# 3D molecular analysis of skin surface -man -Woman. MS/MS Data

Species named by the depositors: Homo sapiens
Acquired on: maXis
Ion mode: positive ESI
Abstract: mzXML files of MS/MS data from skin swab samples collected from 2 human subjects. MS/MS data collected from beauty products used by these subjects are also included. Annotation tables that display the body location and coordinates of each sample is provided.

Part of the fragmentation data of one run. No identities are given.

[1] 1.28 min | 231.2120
113.964 = 37, 114.092 = 37, 136.951 = 35, 143.999 = 44, 154.988 = 43, 158.962 = 100, 172.053 = 42, 183.109 = 42, 187.033 = 48, 189.882 = 51, 190.955 = 41, 208.977 = 37, 209.755 = 34, 229.078 = 36

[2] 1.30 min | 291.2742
115.950 = 30, 116.103 = 26, 160.129 = 100, 161.060 = 30, 161.143 = 37, 179.068 = 12, 204.003 = 35, 219.175 = 27, 235.825 = 12, 247.128 = 39, 273.223 = 62, 274.242 = 43, 289.110 = 43, 289.297 = 22

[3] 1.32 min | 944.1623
184.100 = 56, 243.038 = 11, 432.829 = 56, 527.977 = 100, 529.808 = 74, 543.952 = 20, 642.989 = 57, 861.481 = 54, 893.817 = 65, 914.096 = 43, 926.119 = 41

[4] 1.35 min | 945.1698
438.764 = 65, 452.930 = 54, 531.141 = 52, 561.997 = 69, 568.710 = 94, 677.034 = 52, 709.068 = 72, 730.301 = 69, 765.906 = 61, 768.794 = 91, 772.019 = 57, 773.352 = 61, 777.285 = 100, 884.798 = 61

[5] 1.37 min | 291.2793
128.067 = 49, 144.097 = 44, 145.107 = 34, 160.132 = 100, 161.060 = 42, 164.978 = 39, 179.072 = 5, 240.930 = 23, 243.032 = 38, 245.828 = 29, 247.100 = 35, 250.996 = 30, 262.073 = 28, 273.221 = 39

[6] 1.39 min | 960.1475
181.083 = 100, 213.023 = 63, 227.050 = 83, 383.017 = 59, 450.938 = 61, 486.815 = 75, 488.037 = 59, 533.115 = 64, 566.899 = 63, 641.007 = 68, 737.382 = 61, 773.667 = 64, 776.076 = 76, 803.648 = 63

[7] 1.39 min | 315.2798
135.039 = 98, 182.898 = 62, 208.994 = 64, 222.077 = 38, 243.128 = 100, 254.907 = 68, 269.188 = 64

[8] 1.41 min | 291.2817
102.086 = 51, 111.043 = 54, 139.040 = 67, 142.124 = 50, 144.099 = 44, 158.120 = 48, 160.132 = 73, 179.067 = 67, 253.192 = 100, 270.930 = 68, 273.215 = 90, 274.226 = 55, 289.207 = 68, 289.760 = 63

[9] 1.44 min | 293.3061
140.044 = 58, 141.110 = 54, 142.119 = 81, 160.138 = 100, 161.056 = 55, 222.091 = 51, 247.103 = 48, 249.951 = 49, 252.977 = 43, 259.064 = 44, 273.223 = 43, 275.228 = 43, 291.222 = 86, 291.253 = 59

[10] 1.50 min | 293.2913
115.957 = 26, 123.082 = 27, 133.060 = 17, 136.072 = 44, 160.131 = 100, 160.155 = 22, 205.101 = 26, 207.049 = 20, 207.095 = 18, 230.892 = 19, 251.018 = 19, 269.083 = 20, 273.213 = 19, 291.236 = 20

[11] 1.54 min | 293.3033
123.042 = 35, 142.119 = 44, 143.126 = 48, 160.133 = 100, 179.073 = 30, 227.998 = 45, 228.988 = 40, 247.115 = 35, 255.054 = 36, 258.129 = 36, 273.222 = 75, 275.026 = 36, 275.218 = 37, 291.233 = 48

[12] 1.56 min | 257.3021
97.108 = 60, 117.095 = 49, 177.087 = 12, 194.211 = 58, 197.080 = 25, 197.147 = 72, 201.959 = 40, 215.976 = 51, 221.967 = 93, 225.960 = 100, 231.025 = 56

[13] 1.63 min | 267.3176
95.085 = 88, 155.941 = 58, 181.043 = 98, 191.038 = 47, 221.028 = 72, 227.005 = 81, 227.083 = 47, 249.281 = 70, 265.061 = 63, 265.136 = 100

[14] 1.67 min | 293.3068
115.020 = 26, 139.037 = 42, 142.119 = 61, 160.137 = 51, 169.044 = 35, 180.070 = 30, 222.881 = 35, 246.072 = 49, 248.911 = 31, 253.994 = 29, 274.223 = 27, 275.964 = 35, 291.088 = 100, 291.237 = 33

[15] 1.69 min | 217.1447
97.990 = 67, 130.993 = 59, 133.097 = 53, 140.999 = 81, 141.967 = 67, 174.951 = 100, 175.979 = 49, 177.999 = 54, 184.111 = 69, 185.111 = 54, 193.939 = 54, 195.015 = 63, 199.094 = 71, 215.120 = 76

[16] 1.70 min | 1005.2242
625.865 = 28, 629.928 = 27, 666.740 = 19, 676.341 = 27, 710.409 = 27, 743.040 = 23, 784.519 = 19, 882.510 = 18, 889.326 = 19, 940.269 = 21, 943.994 = 100, 944.980 = 42, 945.994 = 18, 1003.101 = 21

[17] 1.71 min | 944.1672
307.089 = 64, 432.932 = 75, 443.889 = 69, 468.914 = 88, 475.916 = 88, 544.662 = 69, 601.951 = 71, 663.959 = 66, 670.403 = 53, 680.892 = 53, 720.809 = 61, 747.434 = 53, 799.987 = 100, 839.548 = 80

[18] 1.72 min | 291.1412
123.042 = 54, 139.038 = 82, 140.042 = 51, 142.124 = 64, 147.045 = 66, 160.129 = 99, 161.134 = 61, 166.092 = 55, 179.068 = 49, 180.078 = 49, 249.083 = 54, 273.222 = 100, 274.212 = 51, 289.083 = 60

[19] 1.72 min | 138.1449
95.027 = 98, 98.952 = 80, 107.003 = 58, 113.074 = 100, 120.042 = 45

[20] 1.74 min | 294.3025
132.079 = 24, 160.132 = 100, 160.209 = 13, 162.136 = 29, 166.087 = 41, 205.971 = 21, 208.078 = 34, 232.090 = 33, 239.155 = 52, 240.933 = 40, 257.165 = 4, 274.212 = 31

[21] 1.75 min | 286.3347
141.124 = 73, 146.113 = 44, 187.188 = 90, 202.190 = 100, 206.940 = 78, 226.918 = 53, 232.870 = 68, 237.996 = 66, 244.987 = 66, 247.037 = 59, 284.095 = 54

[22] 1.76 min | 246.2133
106.068 = 80, 118.943 = 82, 146.021 = 90, 156.083 = 59, 162.116 = 51, 183.129 = 100, 187.096 = 77, 188.092 = 57, 203.182 = 93, 214.936 = 51, 215.038 = 69, 217.959 = 51, 228.963 = 67, 234.119 = 92

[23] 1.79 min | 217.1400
100.991 = 60, 123.082 = 46, 129.051 = 53, 129.132 = 46, 133.929 = 34, 144.081 = 100, 145.059 = 45, 154.993 = 36, 162.953 = 41, 174.991 = 91, 177.007 = 41, 183.102 = 89, 184.135 = 18, 200.091 = 24

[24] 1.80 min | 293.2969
119.067 = 40, 120.076 = 67, 131.089 = 32, 137.053 = 33, 139.037 = 100, 158.118 = 34, 160.132 = 99, 161.060 = 60, 166.088 = 35, 196.053 = 35, 227.953 = 32, 273.070 = 41, 273.217 = 35, 291.225 = 35

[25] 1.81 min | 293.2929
102.090 = 70, 120.050 = 58, 123.042 = 49, 139.033 = 58, 142.120 = 84, 151.033 = 54, 151.077 = 66, 160.132 = 78, 161.061 = 92, 163.067 = 70, 228.118 = 54, 254.003 = 64, 268.043 = 56, 291.086 = 100

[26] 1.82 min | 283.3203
143.100 = 52, 181.158 = 42, 195.177 = 70, 199.172 = 44, 201.004 = 46, 201.185 = 48, 206.940 = 51, 208.127 = 56, 223.092 = 100, 225.105 = 70, 240.939 = 54, 252.888 = 59, 264.096 = 52, 281.125 = 59

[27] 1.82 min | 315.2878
123.078 = 52, 194.000 = 52, 268.923 = 41, 279.223 = 50, 293.975 = 53, 313.207 = 100

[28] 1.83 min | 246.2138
159.107 = 49, 165.961 = 35, 185.108 = 11, 187.093 = 100, 189.134 = 55, 196.976 = 46, 201.106 = 47, 206.963 = 48, 212.150 = 25, 221.167 = 60, 229.150 = 60, 244.115 = 34

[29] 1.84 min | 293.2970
105.030 = 22, 118.062 = 26, 119.978 = 21, 121.066 = 25, 123.038 = 28, 139.036 = 26, 139.057 = 20, 142.124 = 23, 143.046 = 22, 160.129 = 100, 205.089 = 25, 235.041 = 21, 253.116 = 27, 273.216 = 22

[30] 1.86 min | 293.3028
109.083 = 24, 119.058 = 24, 123.044 = 41, 153.060 = 33, 160.131 = 100, 170.059 = 23, 172.920 = 24, 179.067 = 25, 189.052 = 28, 190.873 = 28, 260.089 = 31, 273.217 = 33, 291.084 = 50, 291.130 = 24

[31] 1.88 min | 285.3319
131.000 = 78, 195.174 = 63, 225.105 = 85, 227.212 = 35, 228.203 = 80, 231.097 = 65, 234.802 = 91, 240.159 = 48, 244.240 = 78, 265.244 = 54, 271.192 = 33, 283.029 = 87, 283.154 = 100, 283.257 = 54

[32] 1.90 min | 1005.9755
440.934 = 44, 477.866 = 30, 634.861 = 45, 710.949 = 47, 718.108 = 44, 758.495 = 36, 832.936 = 42, 844.999 = 31, 877.480 = 45, 925.827 = 32, 925.906 = 35, 943.984 = 100, 948.296 = 42, 961.348 = 35

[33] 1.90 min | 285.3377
145.068 = 57, 149.127 = 61, 173.994 = 48, 184.986 = 59, 195.174 = 50, 224.091 = 48, 255.073 = 47, 265.015 = 59, 265.251 = 54, 267.939 = 51, 268.268 = 47, 283.106 = 100, 283.157 = 60, 283.168 = 52

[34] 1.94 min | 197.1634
81.971 = 6, 131.005 = 31, 136.067 = 44, 137.093 = 46, 154.969 = 49, 157.104 = 53, 158.000 = 40, 177.116 = 35, 181.081 = 37, 195.124 = 100

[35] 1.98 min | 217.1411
90.053 = 32, 115.048 = 50, 119.080 = 32, 120.077 = 44, 144.077 = 100, 145.080 = 32, 165.086 = 32, 169.075 = 34, 182.788 = 37, 183.096 = 36, 193.006 = 36, 199.942 = 35, 200.125 = 38, 201.106 = 33

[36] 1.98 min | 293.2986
98.059 = 30, 126.944 = 26, 134.010 = 28, 139.037 = 92, 140.827 = 24, 142.124 = 28, 147.038 = 41, 160.133 = 55, 166.086 = 27, 233.075 = 27, 269.135 = 28, 273.223 = 55, 274.219 = 29, 291.089 = 100

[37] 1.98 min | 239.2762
123.113 = 37, 127.993 = 37, 133.083 = 100, 149.008 = 30, 213.061 = 33, 221.078 = 32

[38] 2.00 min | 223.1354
109.065 = 39, 111.966 = 37, 141.956 = 100, 149.098 = 43, 159.050 = 37, 159.965 = 38, 161.099 = 47, 164.966 = 35, 177.036 = 41, 184.968 = 35, 195.040 = 35, 197.127 = 38, 198.134 = 41, 205.064 = 46

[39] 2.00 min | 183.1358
93.067 = 22, 97.965 = 11, 105.065 = 15, 112.077 = 12, 112.951 = 13, 113.967 = 19, 118.943 = 11, 122.056 = 13, 132.943 = 13, 141.956 = 100, 142.959 = 12, 146.939 = 17, 159.971 = 40, 181.089 = 11

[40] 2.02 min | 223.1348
97.966 = 63, 112.084 = 67, 139.064 = 54, 142.960 = 53, 174.031 = 63, 182.979 = 100, 183.135 = 73, 184.982 = 74, 192.034 = 79, 197.189 = 56, 204.042 = 62, 205.078 = 65, 207.057 = 60, 221.078 = 53

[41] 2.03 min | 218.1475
98.093 = 35, 111.115 = 15, 144.083 = 37, 145.080 = 35, 157.081 = 45, 158.919 = 49, 176.933 = 47, 183.097 = 47, 201.111 = 100, 216.092 = 45

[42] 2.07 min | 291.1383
123.043 = 29, 124.047 = 10, 139.038 = 100, 146.113 = 14, 147.042 = 13, 160.133 = 51, 163.038 = 15, 165.054 = 33, 179.067 = 11, 207.062 = 15, 273.078 = 14, 273.218 = 14, 274.044 = 11, 289.133 = 10

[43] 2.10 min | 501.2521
183.062 = 68, 185.157 = 70, 211.005 = 98, 302.999 = 82, 303.120 = 68, 307.993 = 86, 329.997 = 66, 354.999 = 93, 359.158 = 100, 370.119 = 63, 382.092 = 57, 442.302 = 73, 443.269 = 66, 499.333 = 57

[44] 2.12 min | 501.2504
174.967 = 80, 177.013 = 78, 205.095 = 100, 223.092 = 93, 271.907 = 87, 282.936 = 30, 283.820 = 61, 306.894 = 61, 342.095 = 93, 355.003 = 70, 401.267 = 72, 446.088 = 46, 471.050 = 54, 481.152 = 57

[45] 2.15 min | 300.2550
113.091 = 41, 115.033 = 32, 137.057 = 92, 153.977 = 31, 191.068 = 34, 193.194 = 28, 222.056 = 30, 239.231 = 47, 240.239 = 35, 257.244 = 33, 268.989 = 42, 283.175 = 100, 284.176 = 44, 285.273 = 72

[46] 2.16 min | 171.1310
109.027 = 53, 111.008 = 45, 113.057 = 39, 125.055 = 50, 128.016 = 56, 128.952 = 42, 130.941 = 31, 130.966 = 27, 141.053 = 38, 142.055 = 33, 142.090 = 38, 155.095 = 44, 166.957 = 33, 169.049 = 100

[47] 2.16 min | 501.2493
137.058 = 53, 184.070 = 57, 194.008 = 62, 242.942 = 63, 301.936 = 77, 351.685 = 100, 367.089 = 53, 373.121 = 58, 393.256 = 50, 413.268 = 60, 458.955 = 65, 462.050 = 83, 462.983 = 77, 484.339 = 65

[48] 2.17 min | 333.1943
107.964 = 27, 137.060 = 53, 167.072 = 100, 168.072 = 28, 168.974 = 37, 191.175 = 33, 212.049 = 32, 216.104 = 39, 233.168 = 31, 259.060 = 47, 266.066 = 39, 271.084 = 31, 299.053 = 28, 315.119 = 30

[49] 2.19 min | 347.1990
95.043 = 16, 111.041 = 22, 120.952 = 19, 123.040 = 19, 139.033 = 31, 153.052 = 34, 154.062 = 36, 159.047 = 18, 185.081 = 100, 186.086 = 21, 193.053 = 18, 280.078 = 18, 311.062 = 18, 317.113 = 16

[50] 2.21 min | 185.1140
97.967 = 33, 98.970 = 40, 100.931 = 46, 105.927 = 39, 107.083 = 44, 127.032 = 45, 141.956 = 100, 142.960 = 48, 154.051 = 38, 155.036 = 36, 156.075 = 37, 157.084 = 34, 169.088 = 39, 183.086 = 37

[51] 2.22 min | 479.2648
182.070 = 33, 185.084 = 44, 194.046 = 32, 195.091 = 37, 197.077 = 58, 209.079 = 100, 227.092 = 52, 267.919 = 38, 281.100 = 63, 299.110 = 39, 421.998 = 37, 426.239 = 41, 432.134 = 33, 442.218 = 35

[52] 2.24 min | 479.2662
127.041 = 32, 151.048 = 27, 159.070 = 33, 177.050 = 28, 185.085 = 38, 194.055 = 28, 197.077 = 62, 209.082 = 100, 227.094 = 55, 229.099 = 28, 281.101 = 61, 282.097 = 28, 311.126 = 30, 437.016 = 28

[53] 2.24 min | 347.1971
110.034 = 25, 125.057 = 24, 125.077 = 13, 139.039 = 12, 153.056 = 17, 154.059 = 23, 163.050 = 14, 185.080 = 100, 186.088 = 13, 225.114 = 12, 236.014 = 12, 243.001 = 12, 266.823 = 12, 331.115 = 14

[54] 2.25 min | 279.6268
110.976 = 29, 111.976 = 40, 145.061 = 24, 189.019 = 27, 191.029 = 31, 195.035 = 34, 219.056 = 49, 222.083 = 31, 243.985 = 42, 244.060 = 25, 250.061 = 33, 253.043 = 34, 259.060 = 77, 268.067 = 100

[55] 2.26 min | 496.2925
125.063 = 22, 181.059 = 21, 185.081 = 100, 186.082 = 19, 203.083 = 20, 206.054 = 21, 209.075 = 20, 227.091 = 40, 281.102 = 33, 311.108 = 21, 347.137 = 29, 366.106 = 21, 389.034 = 23, 400.988 = 20

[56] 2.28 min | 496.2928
115.035 = 28, 133.048 = 30, 139.036 = 26, 153.051 = 49, 180.041 = 31, 185.081 = 100, 197.079 = 48, 201.004 = 28, 209.084 = 33, 227.091 = 65, 281.102 = 34, 321.244 = 32, 347.135 = 27, 441.465 = 27

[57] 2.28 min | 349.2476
103.035 = 16, 111.039 = 21, 115.088 = 21, 125.056 = 39, 139.037 = 17, 141.101 = 17, 153.054 = 50, 154.065 = 38, 185.079 = 100, 187.092 = 22, 196.081 = 18, 211.076 = 18, 269.073 = 17, 302.164 = 20

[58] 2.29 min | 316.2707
109.094 = 72, 120.029 = 72, 123.115 = 95, 149.059 = 60, 155.038 = 94, 179.030 = 72, 184.074 = 68, 209.082 = 77, 219.057 = 60, 251.084 = 74, 263.090 = 73, 274.074 = 63, 281.101 = 100, 298.080 = 73

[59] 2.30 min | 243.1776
132.102 = 45, 165.091 = 20, 171.117 = 15, 181.081 = 18, 182.094 = 15, 186.119 = 16, 189.136 = 24, 197.127 = 100, 198.144 = 18, 199.132 = 15, 214.251 = 15, 229.135 = 20, 241.107 = 17, 241.134 = 16

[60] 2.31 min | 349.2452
125.126 = 27, 134.856 = 23, 153.057 = 23, 185.078 = 100, 186.082 = 23, 187.164 = 26, 203.083 = 24, 211.082 = 32, 240.088 = 21, 257.098 = 26, 265.032 = 26, 287.111 = 26, 288.116 = 22, 319.861 = 27

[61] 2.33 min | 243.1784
96.085 = 20, 125.095 = 20, 129.063 = 20, 130.052 = 24, 132.100 = 45, 157.009 = 24, 159.022 = 19, 160.970 = 19, 173.997 = 23, 197.128 = 100, 198.130 = 37, 207.100 = 26, 225.139 = 19, 241.137 = 23

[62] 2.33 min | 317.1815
126.033 = 36, 167.065 = 36, 185.077 = 59, 194.057 = 100, 205.112 = 38, 209.079 = 71, 210.084 = 44, 219.110 = 32, 251.090 = 36, 259.063 = 34, 263.093 = 82, 274.082 = 59, 277.050 = 34, 281.105 = 53

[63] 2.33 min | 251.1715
113.964 = 78, 121.044 = 84, 151.090 = 66, 166.138 = 100, 195.908 = 76, 207.069 = 83, 208.161 = 28, 208.997 = 62, 225.168 = 60, 226.104 = 53, 229.072 = 91, 229.998 = 67, 249.150 = 66

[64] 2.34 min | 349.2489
110.035 = 17, 125.061 = 16, 138.033 = 22, 154.061 = 50, 176.103 = 17, 185.077 = 100, 186.081 = 17, 189.101 = 16, 211.073 = 26, 219.071 = 19, 251.103 = 16, 291.117 = 19, 300.686 = 24, 315.115 = 20

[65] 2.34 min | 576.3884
163.039 = 71, 224.097 = 88, 264.996 = 79, 269.158 = 84, 298.152 = 71, 329.054 = 100, 342.088 = 71, 348.123 = 71, 398.144 = 78, 399.992 = 72, 479.164 = 95, 534.085 = 98, 561.087 = 74, 574.272 = 74

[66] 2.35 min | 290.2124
110.972 = 24, 140.110 = 25, 146.115 = 25, 160.130 = 100, 161.057 = 34, 162.065 = 24, 164.055 = 27, 184.138 = 23, 226.143 = 57, 230.137 = 86, 244.155 = 48, 253.193 = 30, 273.217 = 44, 288.293 = 38

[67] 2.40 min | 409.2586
225.933 = 65, 244.878 = 49, 248.089 = 100, 249.112 = 54, 255.105 = 45, 271.055 = 49, 296.043 = 73, 311.045 = 72, 323.019 = 38, 347.218 = 58, 365.288 = 48, 375.130 = 49, 388.112 = 69, 407.231 = 46

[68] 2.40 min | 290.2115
97.096 = 65, 98.089 = 61, 110.098 = 66, 161.059 = 70, 179.062 = 62, 205.075 = 63, 229.012 = 49, 229.147 = 59, 246.090 = 56, 249.077 = 48, 270.142 = 83, 272.022 = 48, 273.218 = 100, 288.076 = 68

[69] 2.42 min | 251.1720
143.112 = 97, 190.949 = 42, 193.086 = 100, 197.997 = 60, 206.039 = 58, 210.958 = 74, 234.991 = 79, 235.046 = 40, 249.017 = 63, 249.068 = 58, 249.112 = 70

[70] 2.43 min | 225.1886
109.096 = 51, 113.963 = 55, 137.060 = 34, 147.115 = 52, 166.074 = 51, 174.983 = 43, 179.060 = 39, 182.984 = 47, 184.103 = 43, 202.978 = 65, 204.970 = 49, 207.135 = 100, 209.081 = 34, 223.093 = 44

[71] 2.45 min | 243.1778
121.064 = 33, 128.027 = 48, 132.100 = 59, 141.046 = 34, 162.991 = 31, 179.115 = 32, 189.123 = 36, 193.114 = 30, 197.126 = 100, 198.133 = 44, 214.035 = 40, 218.959 = 32, 241.026 = 38, 241.139 = 33

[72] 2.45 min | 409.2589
268.075 = 74, 275.251 = 100, 282.066 = 58, 339.222 = 88, 342.238 = 44, 353.179 = 77, 365.162 = 46, 369.039 = 51, 385.240 = 68

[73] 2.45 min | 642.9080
180.070 = 71, 195.088 = 61, 320.164 = 61, 344.107 = 73, 429.024 = 64, 448.212 = 72, 452.456 = 63, 472.038 = 65, 509.237 = 61, 549.893 = 60, 565.554 = 73, 602.146 = 60, 623.686 = 68, 628.635 = 100

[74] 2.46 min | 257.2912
131.102 = 51, 136.962 = 69, 159.100 = 60, 177.005 = 59, 195.154 = 59, 197.119 = 73, 214.082 = 51, 223.234 = 31, 237.110 = 49, 239.050 = 63, 243.128 = 100, 249.124 = 82, 252.926 = 54, 255.155 = 15

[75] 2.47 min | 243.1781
115.054 = 19, 129.067 = 17, 132.100 = 51, 133.104 = 19, 158.996 = 17, 161.974 = 15, 171.101 = 16, 178.084 = 18, 197.128 = 100, 198.133 = 15, 209.133 = 16, 225.046 = 17, 225.118 = 17, 241.137 = 40

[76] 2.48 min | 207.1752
120.074 = 70, 123.117 = 79, 128.058 = 60, 156.090 = 65, 166.955 = 71, 168.950 = 100, 169.012 = 32, 175.096 = 86, 183.008 = 65, 188.128 = 59, 188.969 = 83, 189.123 = 32, 191.035 = 67, 204.085 = 76

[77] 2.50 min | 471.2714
129.051 = 44, 168.101 = 49, 205.049 = 45, 259.083 = 39, 261.892 = 54, 271.058 = 39, 283.987 = 45, 320.103 = 43, 371.064 = 43, 380.242 = 37, 382.803 = 39, 444.689 = 51, 469.167 = 100, 469.246 = 44

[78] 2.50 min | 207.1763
123.075 = 65, 135.940 = 24, 151.993 = 29, 155.983 = 63, 163.075 = 84, 181.131 = 65, 188.098 = 100, 189.057 = 69

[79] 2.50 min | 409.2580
116.994 = 79, 197.057 = 68, 250.061 = 60, 254.063 = 81, 328.957 = 62, 328.985 = 100, 349.093 = 84, 352.914 = 71, 364.117 = 56, 367.214 = 76, 371.190 = 68, 384.951 = 49, 407.188 = 71, 407.223 = 94

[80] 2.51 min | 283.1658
111.119 = 29, 138.935 = 25, 149.057 = 28, 159.133 = 24, 205.086 = 26, 207.074 = 32, 237.027 = 26, 241.013 = 24, 265.067 = 25, 265.096 = 45, 265.141 = 25, 281.061 = 26, 281.136 = 100, 281.178 = 24

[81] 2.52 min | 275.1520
107.087 = 33, 129.069 = 34, 146.064 = 33, 156.079 = 55, 159.090 = 96, 166.064 = 35, 167.070 = 35, 184.081 = 34, 199.093 = 38, 202.084 = 100, 203.091 = 33, 234.077 = 38, 257.114 = 38, 258.080 = 68

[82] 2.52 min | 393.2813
116.068 = 79, 142.086 = 60, 150.022 = 67, 170.082 = 83, 181.040 = 55, 187.120 = 53, 213.157 = 93, 229.156 = 57, 252.894 = 100, 338.157 = 67, 350.142 = 60, 369.988 = 85, 373.206 = 55, 391.321 = 57

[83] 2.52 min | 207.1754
121.060 = 70, 121.101 = 50, 121.963 = 88, 138.961 = 58, 145.047 = 59, 145.932 = 56, 148.045 = 52, 171.112 = 100, 172.972 = 48, 175.033 = 72, 186.959 = 69

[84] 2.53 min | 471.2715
113.019 = 67, 153.013 = 57, 155.068 = 57, 185.065 = 53, 251.094 = 65, 284.159 = 65, 297.990 = 72, 306.977 = 60, 361.022 = 65, 361.196 = 97, 462.901 = 100, 469.167 = 70, 469.259 = 88, 469.379 = 62

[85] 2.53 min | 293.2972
102.088 = 22, 140.103 = 22, 142.036 = 20, 160.132 = 100, 182.973 = 24, 187.109 = 24, 201.984 = 22, 231.073 = 22, 233.107 = 23, 251.132 = 30, 252.999 = 29, 264.116 = 23, 272.886 = 25, 273.214 = 28

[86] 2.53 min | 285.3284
143.055 = 25, 170.927 = 32, 205.905 = 30, 209.078 = 34, 213.102 = 25, 224.169 = 29, 235.107 = 29, 258.251 = 27, 260.738 = 25, 265.103 = 26, 265.143 = 25, 267.122 = 26, 283.118 = 61, 283.151 = 100

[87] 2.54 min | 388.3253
127.977 = 22, 133.088 = 22, 145.049 = 21, 207.136 = 39, 221.138 = 26, 259.006 = 20, 261.162 = 19, 274.067 = 33, 283.177 = 22, 293.133 = 20, 327.211 = 21, 341.135 = 20, 371.224 = 100, 374.168 = 19

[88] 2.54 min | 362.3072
149.096 = 57, 155.035 = 100, 177.034 = 91, 204.082 = 100, 232.072 = 57, 232.154 = 89, 247.128 = 57, 250.089 = 93, 265.042 = 71, 281.025 = 75, 309.086 = 63, 311.238 = 68, 345.186 = 57, 360.267 = 66

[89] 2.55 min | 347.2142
139.036 = 43, 157.069 = 50, 181.085 = 64, 193.080 = 67, 211.075 = 100, 225.084 = 64, 229.099 = 49, 250.881 = 49, 253.099 = 53, 275.107 = 43, 301.108 = 57, 311.124 = 86, 327.065 = 44, 329.135 = 67

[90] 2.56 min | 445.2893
111.042 = 5, 149.081 = 5, 159.115 = 5, 187.112 = 5, 193.082 = 7, 203.040 = 6, 217.126 = 5, 218.130 = 6, 235.130 = 9, 247.131 = 29, 248.137 = 8, 265.143 = 100, 266.146 = 17, 355.085 = 6

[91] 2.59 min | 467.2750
136.077 = 59, 171.117 = 77, 172.118 = 50, 181.046 = 58, 188.101 = 53, 220.086 = 50, 297.829 = 55, 319.069 = 67, 334.032 = 56, 379.079 = 47, 389.049 = 67, 394.915 = 68, 444.669 = 100, 465.040 = 50
